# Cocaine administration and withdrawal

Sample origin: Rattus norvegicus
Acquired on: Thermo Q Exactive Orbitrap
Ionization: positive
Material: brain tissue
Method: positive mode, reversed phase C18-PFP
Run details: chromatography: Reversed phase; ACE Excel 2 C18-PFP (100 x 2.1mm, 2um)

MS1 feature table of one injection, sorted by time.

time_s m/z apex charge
39 523.8 6.5e4 -
39 999.6 5.8e4 -
39 990.0 5.6e4 -
39 752.0 5.4e4 -
39 281.8 5.3e4 -
39 660.4 5.0e4 -
39 696.7 5.0e4 -
39 889.2 4.9e4 -
39 855.5 4.8e4 -
39 793.5 4.7e4 -
39 736.4 4.7e4 1
39 825.0 4.6e4 -
39 283.1 4.4e4 -
39 653.8 4.2e4 -
39 661.5 4.0e4 -
39 844.3 3.9e4 -
39 867.2 3.9e4 -
39 906.8 3.2e4 -
39 555.9 3.1e4 -
39 84.2 5.5e4 -
39 743.7 4.3e4 -
39 773.0 3.8e4 -
39 313.7 3.3e4 -
39 808.5 2.8e4 -
40 270.0 1.3e5 -
40 362.9 6.7e4 -
40 312.9 6.0e4 -
40 245.0 5.2e4 -
40 371.0 3.7e4 -
40 431.1 3.7e4 -
40 333.9 1.3e5 -
40 273.0 9.3e4 -
40 295.0 5.5e4 -
40 276.2 3.7e4 -
40 312.1 3.3e4 -
40 306.1 1.3e5 -
40 327.1 8.4e4 -
40 319.9 6.6e4 -
40 291.2 4.7e4 -
40 129.3 3.8e4 -
41 252.1 1.2e5 -
41 356.3 1.1e5 -
41 265.1 1.0e5 -
41 333.2 9.6e4 -
41 187.2 9.5e4 -
41 375.0 5.9e4 -
41 230.3 4.5e4 -
41 174.2 3.9e4 -
41 355.2 3.3e4 -
41 465.7 1.4e5 1
41 342.9 1.3e5 -
41 181.0 1.3e5 -
41 367.8 1.2e5 1
41 194.9 1.1e5 -
41 339.1 1.1e5 1
41 349.1 1.1e5 -
41 378.2 9.9e4 1
41 472.8 8.7e4 1
41 355.9 8.4e4 -
41 260.2 8.2e4 -
41 268.2 8.0e4 1
41 261.1 7.2e4 -
41 383.6 5.5e4 -
41 343.9 5.4e4 -
41 338.2 5.4e4 -
41 359.0 5.1e4 -
41 342.2 4.6e4 -
41 376.7 4.4e4 -
41 233.0 4.4e4 -
41 464.8 4.4e4 -
41 366.8 3.7e4 -
41 226.1 3.4e4 1
41 246.0 3.2e4 -
41 384.6 3.1e4 -
42 188.0 1.2e5 -
42 352.9 9.7e4 1
42 458.6 8.0e4 -
42 197.1 5.3e4 -
42 314.1 3.8e4 -
42 345.8 3.1e4 -
42 301.9 1.2e5 1
42 247.2 1.1e5 -
42 159.2 7.9e4 1
42 214.1 4.8e4 -
42 506.7 3.7e4 -
42 179.1 3.6e4 -
42 432.7 3.5e4 -
42 345.0 3.3e4 -
42 304.2 8.7e4 -
42 262.1 5.9e4 -
42 190.1 5.2e4 -
42 284.4 5.0e4 -
42 528.6 4.5e4 -
42 501.1 4.5e4 -
42 490.0 4.4e4 1
42 422.9 4.0e4 1
42 511.9 3.9e4 -
42 603.0 3.7e4 -
42 305.2 3.6e4 -
43 282.2 1.4e5 1
43 403.0 6.5e4 1
43 131.2 5.4e4 -
43 643.5 4.4e4 -
43 644.9 3.0e4 1
43 511.1 2.9e4 -
43 446.1 1.3e5 1
43 698.9 9.8e4 1
43 648.9 7.2e4 1
43 665.4 5.0e4 -
43 697.9 4.2e4 -
43 228.2 3.9e4 -
43 985.8 3.1e4 -
44 374.2 9.7e4 1
44 715.9 9.3e4 1
44 957.0 8.5e4 1
44 207.2 7.8e4 -
44 134.1 7.1e4 -
44 786.8 6.0e4 1
44 328.2 1.3e5 1
44 219.0 6.9e4 -
44 157.2 3.2e4 -
44 503.9 8.6e4 -
44 799.6 7.4e4 1
44 799.1 6.0e4 -
44 457.2 4.7e4 -
44 472.2 4.6e4 -
44 961.3 3.0e4 -
45 416.9 3.4e4 -
45 580.9 3.3e4 -
45 944.6 3.1e4 1
45 846.9 7.7e4 1
45 126.0 7.1e4 -
45 620.0 7.0e4 -
45 963.1 2.9e4 -
46 190.2 1.3e5 -
46 161.1 9.9e4 -
46 238.1 9.7e4 -
46 863.7 9.5e4 1
46 239.2 6.4e4 1
46 218.2 6.4e4 -
46 152.5 7.2e4 -
46 602.8 7.0e4 -
46 223.1 6.9e4 -
46 220.1 4.2e4 -
46 266.1 1.1e5 1
46 235.2 9.3e4 -
46 596.8 8.2e4 -
46 330.0 2.8e4 -
47 369.9 7.1e4 -
47 311.2 5.5e4 1
47 277.2 3.8e4 -
47 217.1 3.7e4 -
47 562.1 1.1e5 1
47 524.9 9.0e4 -
47 352.9 6.6e4 1
47 606.7 5.4e4 -
47 401.2 3.1e4 1
47 613.7 3.0e4 -
47 663.1 2.9e4 1
47 400.2 2.8e4 -
48 775.2 1.0e5 -
48 315.0 4.6e4 1
48 309.0 4.0e4 -
48 248.1 3.5e4 -
48 528.0 3.4e4 -
49 428.8 1.0e5 1
49 758.1 7.0e4 -
49 325.0 6.0e4 1
49 427.9 3.4e4 -
49 365.3 3.2e4 -
49 678.8 1.3e5 1
49 203.2 1.2e5 -
49 276.3 6.4e4 -
49 348.9 5.7e4 -
49 991.2 5.3e4 1
49 972.9 3.3e4 1
49 564.9 3.2e4 -
49 990.5 2.9e4 -
50 168.1 1.2e5 -
50 603.8 3.3e4 1
50 577.2 3.1e4 -
50 306.1 1.3e5 1
50 809.9 8.2e4 1
51 166.1 3.1e4 -
51 123.1 1.1e5 -
51 124.3 7.9e4 -
51 212.2 5.1e4 -
52 295.1 4.5e4 -
52 343.1 9.7e4 -
52 135.2 2.9e4 -
53 351.2 9.0e4 1
53 130.2 6.2e4 -
53 129.2 7.1e4 -
53 720.0 4.2e4 -
53 694.3 3.5e4 1
54 764.9 5.7e4 1
54 267.2 5.3e4 1
54 337.1 4.0e4 1
54 143.2 3.8e4 -
55 249.2 8.7e4 1
55 180.1 7.0e4 -
55 212.1 3.0e4 -
56 368.8 6.4e4 -
56 257.1 4.1e4 -
56 416.2 3.5e4 -
56 159.2 3.4e4 -
56 141.1 8.5e4 -
56 686.0 6.1e4 1
56 668.9 5.6e4 1
56 256.2 4.0e4 -
56 194.2 3.3e4 -
56 348.3 3.2e4 1
57 154.1 8.8e4 -
57 207.1 8.6e4 1
57 261.9 8.1e4 -
57 247.2 3.1e4 -
57 456.1 3.0e4 1
57 534.0 1.1e5 1
57 209.9 8.5e4 1
58 158.4 3.5e4 -
58 298.0 3.1e4 -
58 246.2 2.9e4 -
58 319.0 4.2e4 1
58 209.3 3.8e4 -
58 360.9 9.3e4 1
58 112.2 4.3e4 -
58 909.9 3.4e4 1
59 360.1 5.8e4 -
59 388.9 2.8e4 -
59 425.0 6.1e4 1
59 265.2 5.8e4 -
60 157.2 3.6e4 -
60 233.1 2.9e4 -
60 946.0 8.0e4 1
60 182.0 7.8e4 -
60 91.2 5.7e4 -
60 219.2 5.2e4 -
61 856.8 3.8e4 -
61 837.3 3.5e4 -
61 838.1 3.1e4 -
61 148.1 9.8e4 -
61 164.1 9.0e4 -
61 113.1 8.6e4 -
61 104.2 5.4e4 -
61 926.7 4.5e4 -
62 217.2 9.6e4 1
62 245.1 8.5e4 -
63 856.2 4.8e4 1
63 641.7 6.6e4 1
63 227.5 5.3e4 -
63 882.0 3.8e4 1
63 454.2 2.9e4 1
63 300.4 3.0e4 1
64 168.1 9.8e4 -
64 203.2 9.8e4 -
64 204.1 8.0e4 -
64 313.9 6.8e4 1
64 324.2 6.8e4 -
64 252.2 5.3e4 -
64 251.2 3.0e4 -
65 192.2 5.1e4 -
65 935.9 7.0e4 -
65 851.6 5.1e4 -
65 344.8 4.3e4 -
65 927.9 4.0e4 -
65 193.0 2.9e4 -
66 353.0 8.2e4 1
66 369.8 5.3e4 -
66 933.9 4.8e4 -
66 941.7 4.5e4 1
66 371.0 4.1e4 -
66 857.6 3.0e4 -
66 981.2 7.9e4 -
66 327.4 6.2e4 -
66 925.3 4.3e4 -
66 924.4 4.2e4 -
66 933.2 4.1e4 -
66 328.1 3.1e4 -
66 671.4 6.0e4 -
66 840.7 4.3e4 1
66 908.4 4.3e4 1
67 655.8 1.2e5 -
67 656.6 1.1e5 1
67 136.2 9.0e4 -
67 304.0 7.7e4 -
67 213.0 4.9e4 -
67 900.0 4.2e4 -
67 916.4 3.4e4 1
67 907.7 2.9e4 -
67 301.8 8.8e4 -
67 984.3 7.6e4 -
67 296.9 7.1e4 -
67 983.4 5.7e4 -
67 487.9 5.5e4 -
67 899.7 4.9e4 -
68 298.0 3.7e4 -
68 300.9 3.6e4 -
68 974.7 3.4e4 -
68 300.2 3.4e4 -
68 981.8 2.8e4 -
68 261.2 6.4e4 -
68 316.9 4.6e4 -
68 262.2 4.6e4 -
68 288.7 4.2e4 -
68 286.0 3.2e4 -
68 258.1 6.7e4 -
68 250.1 6.6e4 -
68 415.5 4.8e4 -
68 454.2 4.5e4 -
68 227.4 4.4e4 -
68 677.7 3.3e4 1
68 215.2 3.1e4 -
69 113.3 4.8e4 -
69 990.2 7.7e4 -
69 209.2 2.9e4 -
70 195.0 4.4e4 -
70 88.2 7.5e4 -
70 224.2 4.8e4 -
71 80.3 5.1e4 -
71 96.5 2.9e4 -
71 585.5 3.7e4 -
72 324.0 1.1e5 -
72 596.4 4.2e4 -
72 594.9 4.0e4 -
72 604.3 3.9e4 1
72 804.0 3.8e4 1
72 307.1 2.9e4 -
72 594.2 5.6e4 -
72 576.8 3.2e4 1
73 286.2 4.0e4 -
73 211.1 4.0e4 -
73 658.6 1.1e5 -
73 757.5 5.5e4 1
73 649.8 5.5e4 -
73 103.2 5.3e4 -
73 247.2 3.3e4 -
73 765.4 3.2e4 -
74 460.0 6.6e4 1
74 730.6 6.5e4 -
74 258.2 6.3e4 -
74 648.9 6.1e4 1
74 144.3 4.7e4 -
74 766.2 4.0e4 1
74 159.2 3.3e4 -
74 346.2 1.1e5 1
74 730.0 8.6e4 -
74 819.4 7.8e4 -
74 738.3 6.7e4 -
74 341.9 4.5e4 1
74 325.1 3.9e4 -
74 406.2 3.5e4 -
75 811.0 1.1e5 1
75 972.9 6.5e4 -
75 891.9 4.1e4 -
75 840.0 3.1e4 1
75 823.9 3.0e4 -
75 982.7 1.2e5 -
75 973.9 8.1e4 1
75 904.5 6.1e4 1
75 965.5 5.6e4 1
75 360.2 5.3e4 1
75 928.4 2.9e4 -
76 317.3 1.1e5 1
76 985.4 9.1e4 1
76 146.2 7.7e4 -
76 892.2 6.0e4 1
76 977.8 4.7e4 1
76 96.2 3.0e4 -
76 147.1 1.3e5 -
76 478.3 6.6e4 1
76 281.9 4.5e4 -
76 212.1 3.0e4 -
76 161.4 5.7e4 -
76 177.2 5.1e4 -
76 442.2 4.8e4 1
76 269.2 3.8e4 -
76 981.4 3.4e4 -
77 330.7 1.2e5 -
77 240.5 6.8e4 -
77 205.2 5.7e4 -
77 200.1 3.2e4 -
77 352.9 3.1e4 -
77 387.1 1.2e5 1
77 279.4 1.0e5 -
77 448.9 5.4e4 1
77 376.2 5.3e4 1
77 253.2 3.5e4 -
77 208.1 3.5e4 -
77 138.3 3.2e4 -
78 222.3 8.7e4 -
78 289.4 6.1e4 -
78 193.2 5.4e4 -
78 135.1 3.3e4 -
78 194.3 3.0e4 -
79 157.2 4.3e4 -
79 261.8 7.0e4 -
79 113.2 5.5e4 -
79 95.9 4.4e4 -
79 749.6 4.4e4 -
79 607.6 3.4e4 -
